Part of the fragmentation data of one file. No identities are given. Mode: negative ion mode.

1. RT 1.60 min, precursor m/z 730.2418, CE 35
m/z (Th) | I
632.2642 | 100.0
633.2678 | 19.6
388.0944 | 18.3

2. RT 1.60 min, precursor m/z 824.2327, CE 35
m/z (Th) | I
632.2032 | 100.0
633.2063 | 16.6

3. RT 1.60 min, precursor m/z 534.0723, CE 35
m/z (Th) | I
342.0441 | 100.0
343.0475 | 9.2
290.0879 | 5.3
435.9588 | 5.1

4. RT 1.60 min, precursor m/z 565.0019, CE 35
m/z (Th) | I
372.9733 | 100.0
521.0110 | 19.5
373.9770 | 11.7
467.0909 | 11.3
328.9835 | 8.4
494.0460 | 6.4
374.9889 | 4.4

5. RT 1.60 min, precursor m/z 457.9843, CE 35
m/z (Th) | I
413.9902 | 100.0
439.9716 | 56.0
440.9793 | 55.6
323.9869 | 35.9
367.9807 | 27.7
354.9718 | 19.0
351.9844 | 18.2
307.9905 | 16.4
369.9964 | 11.7
279.9931 | 10.1
324.9935 | 9.9
396.9861 | 9.4
414.9920 | 8.6
263.9967 | 8.3
191.0393 | 7.7
368.9821 | 5.8

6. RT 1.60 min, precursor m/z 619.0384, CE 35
m/z (Th) | I
427.0097 | 100.0
428.0133 | 8.9

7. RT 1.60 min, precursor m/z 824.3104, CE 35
m/z (Th) | I
632.2649 | 100.0
633.2685 | 19.8

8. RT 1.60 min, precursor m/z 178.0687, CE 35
m/z (Th) | I
134.0675 | 100.0

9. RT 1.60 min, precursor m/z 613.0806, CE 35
m/z (Th) | I
421.0351 | 100.0
422.0390 | 10.2
403.0231 | 4.2

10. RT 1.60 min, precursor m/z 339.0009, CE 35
m/z (Th) | I
191.0192 | 100.0
234.9531 | 10.3
321.0217 | 9.7
294.9745 | 6.1
111.0082 | 6.0
192.0225 | 5.5

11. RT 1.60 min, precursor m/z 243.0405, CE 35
m/z (Th) | I
96.9680 | 100.0
153.0439 | 8.1
163.0755 | 6.3
225.0277 | 5.5

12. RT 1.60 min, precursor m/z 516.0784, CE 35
m/z (Th) | I
418.1097 | 100.0
419.1129 | 13.2

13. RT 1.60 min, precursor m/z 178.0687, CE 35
m/z (Th) | I
134.0821 | 100.0

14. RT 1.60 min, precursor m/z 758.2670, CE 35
m/z (Th) | I
632.2554 | 100.0
633.2590 | 19.7

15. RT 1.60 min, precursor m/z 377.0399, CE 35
m/z (Th) | I
258.0434 | 100.0
358.0705 | 94.7
326.0987 | 84.5
269.0775 | 79.9
344.1093 | 52.7
258.0610 | 49.7
286.0499 | 46.4
333.9056 | 45.7
175.0177 | 38.5
232.8740 | 34.7
360.0870 | 31.9
256.8508 | 31.5
289.9158 | 29.9
275.0702 | 28.7
128.0349 | 28.0
241.9761 | 27.3
359.0737 | 23.8
359.1008 | 23.8

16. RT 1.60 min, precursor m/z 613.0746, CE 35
m/z (Th) | I
421.0287 | 100.0
422.0323 | 10.5

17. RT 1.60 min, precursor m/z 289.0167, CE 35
m/z (Th) | I
191.0391 | 100.0
199.9616 | 14.2
200.0768 | 8.0
245.9715 | 7.4
248.9040 | 5.5
192.0427 | 5.5
157.9835 | 5.3

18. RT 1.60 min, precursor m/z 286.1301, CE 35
m/z (Th) | I
268.1171 | 100.0
171.0915 | 47.6
251.0890 | 14.2
241.9732 | 8.9
269.1203 | 8.7
171.0551 | 7.5

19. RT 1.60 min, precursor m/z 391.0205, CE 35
m/z (Th) | I
222.9913 | 100.0
270.8283 | 44.6
330.8741 | 40.0
374.0272 | 28.5
254.8559 | 22.6
217.0157 | 17.6
249.8339 | 10.1
372.1052 | 9.1
254.9806 | 8.6
287.0085 | 8.1
247.8385 | 7.2
257.9830 | 6.8
328.9045 | 6.7
372.8967 | 6.2
260.8729 | 5.9
347.0006 | 5.7
304.0483 | 5.5
372.7780 | 5.3

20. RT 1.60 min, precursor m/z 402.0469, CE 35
m/z (Th) | I
191.0346 | 100.0
384.0333 | 55.8
188.0169 | 53.5
357.9338 | 13.9
255.0030 | 13.5
359.0240 | 12.1
322.0272 | 10.7
298.9974 | 10.6
385.0055 | 8.8
192.0379 | 5.4
385.0366 | 5.4

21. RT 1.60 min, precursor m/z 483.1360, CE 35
m/z (Th) | I
396.1029 | 100.0
362.1154 | 52.5
309.9587 | 24.2
439.8495 | 22.4
465.9701 | 19.3
395.8501 | 13.3
397.1059 | 13.0
379.9645 | 8.2
275.0834 | 7.2
363.1184 | 6.5
440.0415 | 4.3
447.9898 | 4.0

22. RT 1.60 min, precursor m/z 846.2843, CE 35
m/z (Th) | I
632.2549 | 100.0
633.2584 | 18.9
828.2702 | 11.5

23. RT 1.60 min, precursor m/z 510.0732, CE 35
m/z (Th) | I
342.0440 | 100.0
422.8715 | 44.9
343.0477 | 9.0
491.0697 | 6.2
167.0206 | 5.4
491.0313 | 5.2
359.0984 | 4.9
413.0004 | 4.5

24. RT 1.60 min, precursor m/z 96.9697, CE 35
m/z (Th) | I
78.9668 | 100.0
69.0412 | 4.1

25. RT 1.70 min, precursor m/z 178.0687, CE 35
m/z (Th) | I
134.1110 | 100.0

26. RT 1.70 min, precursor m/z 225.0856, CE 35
m/z (Th) | I
196.9977 | 100.0
197.9971 | 8.2

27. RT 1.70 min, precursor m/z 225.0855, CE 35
m/z (Th) | I
197.0603 | 100.0
198.1133 | 7.9

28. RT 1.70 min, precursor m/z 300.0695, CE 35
m/z (Th) | I
198.9821 | 100.0
138.9697 | 13.4
180.9878 | 8.7

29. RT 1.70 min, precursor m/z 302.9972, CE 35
m/z (Th) | I
191.0192 | 100.0
213.0012 | 17.7
200.9869 | 8.8

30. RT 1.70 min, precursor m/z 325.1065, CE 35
m/z (Th) | I
111.0165 | 100.0
173.0229 | 38.3
252.9683 | 26.4
240.9618 | 22.8
306.9737 | 22.3
158.9510 | 21.1
198.9860 | 17.2
235.0032 | 13.3
236.9891 | 10.1
284.9557 | 9.6
238.9957 | 6.8
281.9742 | 6.4
194.0047 | 5.7
280.9660 | 5.5
214.0062 | 4.3
222.9498 | 4.3
237.9806 | 4.2

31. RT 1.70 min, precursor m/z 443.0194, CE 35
m/z (Th) | I
381.0122 | 100.0
425.0062 | 72.0
338.9980 | 65.4
337.0186 | 32.6
191.0394 | 18.6
382.0159 | 11.2
344.9402 | 7.6
309.0213 | 7.0
340.0018 | 6.3
382.9921 | 6.1
426.0098 | 5.2
363.0008 | 4.5
338.0214 | 4.1

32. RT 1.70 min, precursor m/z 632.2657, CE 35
m/z (Th) | I
290.0562 | 100.0
290.9916 | 9.3
572.1203 | 5.6

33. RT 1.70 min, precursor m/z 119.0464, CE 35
m/z (Th) | I
75.0158 | 100.0
59.0194 | 75.4
101.0340 | 38.1
73.0000 | 23.9
73.0364 | 23.7
83.0216 | 8.5
57.0035 | 7.3
74.0315 | 6.7

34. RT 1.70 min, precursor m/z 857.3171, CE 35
m/z (Th) | I
566.2196 | 100.0
592.2353 | 15.7
813.3252 | 15.2
567.2228 | 14.8

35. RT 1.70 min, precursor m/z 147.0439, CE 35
m/z (Th) | I
85.0373 | 100.0
87.0168 | 84.8
129.0314 | 63.4
57.0398 | 30.0
103.0497 | 7.8
129.0679 | 4.1

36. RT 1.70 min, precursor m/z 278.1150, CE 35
m/z (Th) | I
128.0473 | 100.0
89.0327 | 7.6
113.0350 | 7.5
131.0473 | 6.2
217.9519 | 4.9
198.0959 | 4.8
129.0508 | 4.0

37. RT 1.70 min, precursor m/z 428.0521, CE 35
m/z (Th) | I
260.0230 | 100.0
247.8384 | 17.2
261.0263 | 7.2
247.8492 | 5.2

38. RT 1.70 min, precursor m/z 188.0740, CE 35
m/z (Th) | I
170.0614 | 100.0
128.0469 | 79.5
144.0798 | 11.8

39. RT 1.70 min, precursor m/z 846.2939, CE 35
m/z (Th) | I
632.2649 | 100.0
633.2685 | 19.7
828.2803 | 11.6

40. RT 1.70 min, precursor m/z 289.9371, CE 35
m/z (Th) | I
199.9409 | 100.0
245.9465 | 69.1
184.9543 | 50.4
157.9667 | 41.5
200.0560 | 32.2
155.9510 | 24.9
201.9565 | 11.4
250.9256 | 8.9
244.9385 | 7.8
272.0773 | 7.7
113.9767 | 6.6
140.9645 | 5.7
186.9331 | 4.9
248.8787 | 4.9
273.0724 | 4.1

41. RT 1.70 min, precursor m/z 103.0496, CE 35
m/z (Th) | I
73.0359 | 100.0
57.0395 | 4.6
59.0190 | 4.0

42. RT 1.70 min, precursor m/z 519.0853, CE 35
m/z (Th) | I
398.0638 | 100.0
366.0915 | 17.8
420.9931 | 14.4
400.0791 | 12.4
326.9340 | 12.2
348.0813 | 11.3
399.0673 | 11.1
501.0719 | 6.2
501.0255 | 6.0
415.0190 | 5.8
475.0466 | 4.8
432.0515 | 4.7

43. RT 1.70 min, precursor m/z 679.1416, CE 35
m/z (Th) | I
580.9822 | 100.0
260.0230 | 84.6
543.0352 | 13.9
581.9424 | 13.5
582.1166 | 12.9
581.9856 | 12.5
379.9722 | 11.0
599.1929 | 8.7
330.8409 | 8.6
418.1096 | 8.0
450.7900 | 7.8
417.9190 | 7.1
559.8497 | 6.1
261.0264 | 5.0
582.0236 | 4.7
497.8756 | 4.7

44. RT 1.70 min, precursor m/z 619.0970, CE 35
m/z (Th) | I
427.0510 | 100.0
428.0545 | 10.5

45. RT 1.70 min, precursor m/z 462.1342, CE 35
m/z (Th) | I
259.0349 | 100.0
402.1062 | 67.2
361.0758 | 57.5
444.1207 | 41.2
282.0529 | 36.6
444.9729 | 35.9
363.9118 | 27.5
443.9785 | 22.8
372.0930 | 17.6
364.9196 | 17.6
342.0795 | 14.9
358.9646 | 14.6
300.0654 | 13.3
301.0494 | 11.6
418.0674 | 8.5
403.1093 | 7.8
191.0353 | 7.7
241.0213 | 7.1

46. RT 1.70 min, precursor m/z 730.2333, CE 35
m/z (Th) | I
632.2558 | 100.0
633.2594 | 19.8
388.0858 | 19.4

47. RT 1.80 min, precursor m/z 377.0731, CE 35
m/z (Th) | I
317.0511 | 100.0
221.0662 | 24.6
359.0617 | 23.6
345.0460 | 20.6
189.0400 | 18.7
332.9578 | 13.2
359.1015 | 10.9
318.0546 | 9.9
285.0250 | 9.3
227.0192 | 7.2
297.0919 | 4.9
318.0823 | 4.6
197.0452 | 4.6
259.0455 | 4.4
341.9779 | 4.3
133.0501 | 4.1

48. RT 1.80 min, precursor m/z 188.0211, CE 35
m/z (Th) | I
108.0101 | 100.0

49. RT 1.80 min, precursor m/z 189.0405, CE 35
m/z (Th) | I
128.9455 | 100.0
173.9625 | 19.0

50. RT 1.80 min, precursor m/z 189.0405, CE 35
m/z (Th) | I
128.9843 | 100.0
173.9459 | 18.9

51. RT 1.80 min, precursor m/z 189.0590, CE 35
m/z (Th) | I
129.0147 | 100.0
173.9572 | 18.8

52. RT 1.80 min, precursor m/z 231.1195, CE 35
m/z (Th) | I
213.1068 | 100.0
187.0887 | 77.9
169.0764 | 42.6
145.0741 | 28.9
147.0423 | 17.8
128.0459 | 11.2
127.0618 | 9.2
214.1107 | 8.1
143.0947 | 4.8
188.0925 | 4.8

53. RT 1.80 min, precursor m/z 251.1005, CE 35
m/z (Th) | I
113.0340 | 100.0
207.9317 | 99.8
233.0878 | 62.3
85.0364 | 56.8
157.0280 | 40.1
75.0147 | 32.4
129.0305 | 28.8
191.0367 | 23.0
95.0217 | 19.1
175.0768 | 18.1
191.0733 | 17.8
99.0168 | 11.5
170.9053 | 10.0
175.0399 | 9.7
87.0155 | 9.1
209.0864 | 9.0
206.9599 | 9.0
160.9665 | 7.4

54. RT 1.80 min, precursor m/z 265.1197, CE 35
m/z (Th) | I
133.0643 | 100.0
115.0521 | 50.3
181.0550 | 44.0
113.0362 | 30.2
177.9082 | 18.2
223.1057 | 17.8
220.8893 | 16.6
89.0340 | 15.3
71.0217 | 14.7
163.9043 | 13.7
197.9226 | 13.7
247.0142 | 13.4
101.0350 | 13.2
176.0755 | 12.8
220.9429 | 12.0
103.0507 | 10.6
220.9047 | 9.9
131.0482 | 9.5

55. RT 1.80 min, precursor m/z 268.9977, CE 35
m/z (Th) | I
197.0076 | 100.0
197.0191 | 50.8
96.9582 | 41.7
190.0392 | 20.4
250.8429 | 19.1
233.9555 | 16.1
168.0238 | 15.6
225.9747 | 14.9
161.0418 | 14.7
240.9959 | 14.0
159.0262 | 13.9
115.0378 | 13.2
124.0048 | 12.9
250.9200 | 12.8
233.9323 | 12.0
224.9655 | 11.5
190.0500 | 10.3
141.0161 | 10.3

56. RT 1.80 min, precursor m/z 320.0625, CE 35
m/z (Th) | I
302.0514 | 100.0
289.0562 | 59.4
240.0511 | 19.9
290.0596 | 12.3

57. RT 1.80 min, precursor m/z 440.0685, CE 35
m/z (Th) | I
377.0719 | 100.0
189.0399 | 70.2
350.8891 | 19.6
378.0755 | 10.9
342.9858 | 6.6
422.9518 | 4.3
190.0432 | 4.1

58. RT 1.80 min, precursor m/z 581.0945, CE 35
m/z (Th) | I
260.0233 | 100.0
282.0052 | 61.5
501.0261 | 52.1
564.1069 | 43.3
483.9758 | 16.5
443.0873 | 11.8
461.9939 | 11.1
483.8332 | 10.7
485.9848 | 10.0
502.0242 | 8.6
370.9856 | 7.9
290.0881 | 7.1
261.0263 | 6.9
411.1155 | 6.6
507.9672 | 5.1
563.9416 | 5.0
199.0067 | 4.9
372.9729 | 4.7

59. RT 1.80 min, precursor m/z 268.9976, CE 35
m/z (Th) | I
189.0402 | 100.0
197.0122 | 30.9
96.9598 | 12.0
190.0435 | 6.1
161.0452 | 5.3
241.0021 | 4.3
250.8489 | 4.2

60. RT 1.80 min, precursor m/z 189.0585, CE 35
m/z (Th) | I
129.0314 | 100.0
174.0336 | 17.5
99.0181 | 5.9
170.0621 | 5.3

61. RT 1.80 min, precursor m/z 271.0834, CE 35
m/z (Th) | I
168.0460 | 100.0
115.0144 | 62.8
155.0608 | 35.9
227.0889 | 34.5
96.0181 | 22.6
169.0497 | 6.8
187.9960 | 5.5
173.0732 | 5.0

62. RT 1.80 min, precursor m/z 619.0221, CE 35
m/z (Th) | I
521.0535 | 100.0
521.9030 | 81.8
522.0557 | 16.3
521.9673 | 16.1
260.0229 | 14.1
379.9722 | 13.0
499.0454 | 6.7
395.9370 | 6.0

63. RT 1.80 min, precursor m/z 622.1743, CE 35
m/z (Th) | I
357.0933 | 100.0
401.0830 | 80.2
523.9023 | 19.0
225.0513 | 17.3
525.0955 | 14.1
389.7696 | 12.4
521.9029 | 10.4
358.0970 | 9.1
266.0666 | 7.3
469.7264 | 7.3
402.0864 | 7.0
289.0560 | 5.1
524.8352 | 5.1
523.9680 | 4.7
390.1036 | 4.4
579.1669 | 4.1

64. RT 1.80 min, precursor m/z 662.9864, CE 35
m/z (Th) | I
565.0169 | 100.0
379.9720 | 69.4
543.0351 | 32.8
566.0204 | 14.5
282.0048 | 12.8
260.0230 | 11.1
471.0210 | 5.5
544.0375 | 5.1
543.8848 | 4.6
380.9747 | 4.5
401.9539 | 4.3

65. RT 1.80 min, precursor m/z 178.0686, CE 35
m/z (Th) | I
134.0129 | 100.0

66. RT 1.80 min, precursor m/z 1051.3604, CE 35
m/z (Th) | I
760.2618 | 100.0
469.1669 | 63.0
761.2651 | 16.1
1033.3456 | 13.9
470.1701 | 6.3

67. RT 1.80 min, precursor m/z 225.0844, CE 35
m/z (Th) | I
197.0862 | 100.0
198.0906 | 5.8

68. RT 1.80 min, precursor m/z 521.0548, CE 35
m/z (Th) | I
260.0231 | 100.0
339.9797 | 31.8
423.9361 | 10.4
442.0118 | 9.6
401.9542 | 8.2
261.0264 | 7.8
282.0050 | 4.8
424.0484 | 4.6

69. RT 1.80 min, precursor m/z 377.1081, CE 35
m/z (Th) | I
317.0806 | 100.0
359.0950 | 23.2
345.0780 | 20.6
189.0576 | 16.0
318.0842 | 9.9
342.0101 | 9.5
332.9889 | 8.3
285.0514 | 8.2
359.1342 | 7.0
227.0407 | 6.7
197.0637 | 4.7
259.0698 | 4.4

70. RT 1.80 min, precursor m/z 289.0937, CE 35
m/z (Th) | I
271.0806 | 100.0
272.0848 | 12.0

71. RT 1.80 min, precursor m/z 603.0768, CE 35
m/z (Th) | I
282.0053 | 100.0
504.9635 | 10.5
283.0086 | 6.6
260.0235 | 4.0

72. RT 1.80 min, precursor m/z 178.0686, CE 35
m/z (Th) | I
134.0901 | 100.0

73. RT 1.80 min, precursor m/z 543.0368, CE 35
m/z (Th) | I
282.0051 | 100.0
260.0231 | 91.4
361.9618 | 39.3
283.0083 | 7.2
199.0067 | 6.6
261.0265 | 6.4
423.9365 | 4.1

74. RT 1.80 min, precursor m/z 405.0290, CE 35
m/z (Th) | I
191.0190 | 100.0
387.0175 | 14.7
243.0173 | 12.8
300.9910 | 6.0
192.0223 | 4.8
